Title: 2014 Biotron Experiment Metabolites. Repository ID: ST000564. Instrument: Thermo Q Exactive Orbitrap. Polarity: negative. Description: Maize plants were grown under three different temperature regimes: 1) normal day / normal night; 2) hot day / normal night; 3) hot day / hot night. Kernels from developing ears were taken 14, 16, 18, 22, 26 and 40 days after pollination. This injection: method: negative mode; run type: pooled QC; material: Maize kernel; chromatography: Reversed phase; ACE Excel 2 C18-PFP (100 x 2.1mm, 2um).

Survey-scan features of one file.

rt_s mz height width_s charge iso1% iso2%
474 113.0110 1.9e4 10 - - -
475 89.0240 1.1e5 12 - - -
475 113.0173 3.9e4 5 - - -
475 91.0262 3.2e4 8 - - -
475 171.0661 1.9e4 13 - - -
475 430.8608 1.5e4 19 - - -
475 300.9318 4.1e4 245 - - -
475 308.9152 3.0e4 4 - - -
475 189.9314 1.9e4 17 - - -
475 324.9074 1.8e4 19 - - -
475 367.9063 1.8e4 2 - - -
475 222.9613 1.6e4 8 - - -
476 103.0398 1.6e4 5 - - -
476 123.0087 1.8e4 10 - - -
476 322.8437 1.5e4 6 - - -
477 294.8848 1.6e4 6 - - -
478 198.8941 6.0e4 167 - - -
478 91.0270 2.5e4 2 - - -
478 222.9151 2.3e4 12 - - -
478 266.8475 1.9e4 4 - - -
478 112.9604 1.9e4 7 - - -
478 90.9849 1.7e4 2 - - -
478 398.7953 1.6e4 5 - - -
478 78.9585 3.5e4 43 - - -
478 201.0768 2.5e4 11 - - -
479 91.0127 5.4e4 8 - - -
479 228.9024 1.5e4 11 - - -
480 146.9610 1.7e5 8 - - -
481 159.0660 8.7e4 13 - - -
481 112.9723 7.5e4 5 - - -
481 90.9937 6.0e4 17 - - -
481 233.1030 3.6e4 5 - - -
481 91.0146 2.9e4 3 - - -
481 112.9533 4.0e4 8 - - -
482 181.0481 1.9e4 9 - - -
483 137.0243 3.2e4 28 - - -
483 112.9546 3.5e4 11 - - -
483 371.9006 2.6e4 20 - - -
484 140.9861 3.9e4 31 - - -
484 174.9497 2.6e4 5 - - -
484 332.8691 2.3e4 5 - - -
484 146.9610 1.6e5 4 - - -
484 112.9608 1.6e4 2 - - -
484 189.8889 3.2e4 26 - - -
485 91.0127 4.4e4 4 - - -
485 157.0504 2.0e4 39 - - -
485 112.9599 1.9e4 5 - - -
485 155.9774 1.8e4 12 - - -
485 308.9156 3.0e4 12 - - -
485 264.9343 1.7e4 10 - - -
485 136.9323 1.5e4 2 - - -
486 146.9610 1.6e5 2 - - -
486 93.0075 1.1e5 11 - - -
486 256.9367 2.8e4 14 - - -
486 187.0975 2.0e4 11 - - -
486 288.9364 1.9e4 4 - - -
487 372.9016 8.9e4 263 - - -
487 298.9428 2.1e4 2 - - -
487 148.9495 1.5e4 9 - - -
487 185.0816 2.2e4 22 - - -
487 145.9417 1.6e4 2 - - -
488 233.9305 1.8e4 15 - - -
488 275.9182 1.9e4 12 - - -
489 131.0714 3.2e4 36 - - -
489 390.9009 2.9e4 11 - - -
490 140.9861 4.3e4 7 - - -
490 338.9713 1.9e4 10 - - -
490 259.9187 1.5e4 2 - - -
490 182.9210 5.3e4 91 - - -
490 151.0123 1.6e4 8 - - -
490 91.0265 3.6e4 12 - - -
491 199.0974 1.5e4 4 - - -
492 243.9467 8.0e4 325 - - -
492 514.8925 5.4e4 218 - - -
492 132.9463 1.6e4 5 - - -
492 189.9313 2.0e4 47 - - -
492 112.9597 1.9e4 6 - - -
493 203.0925 3.6e4 6 - - -
493 92.9275 2.6e4 12 - - -
493 113.1101 2.1e4 31 - - -
494 300.9022 8.6e4 325 - - -
494 113.0105 1.8e4 3 - - -
494 166.0225 1.7e4 11 - - -
495 197.0816 2.0e4 6 - - -
495 112.9604 1.8e4 1 - - -
495 233.0066 2.5e4 11 - - -
495 308.9109 2.5e4 3 - - -
495 205.9357 1.7e4 5 - - -
495 90.9846 1.5e4 3 - - -
496 146.9610 1.6e5 14 - - -
496 219.8927 3.6e4 23 - - -
496 90.9937 5.0e4 5 - - -
496 254.9884 1.7e4 11 - - -
496 123.0563 1.5e4 8 - - -
497 285.9083 2.7e4 105 - - -
497 112.9544 4.1e4 13 - - -
498 75.0080 7.6e4 13 - - -
498 352.9192 1.5e4 4 - - -
498 98.0243 6.5e4 78 - - -
498 90.9807 3.2e4 11 - - -
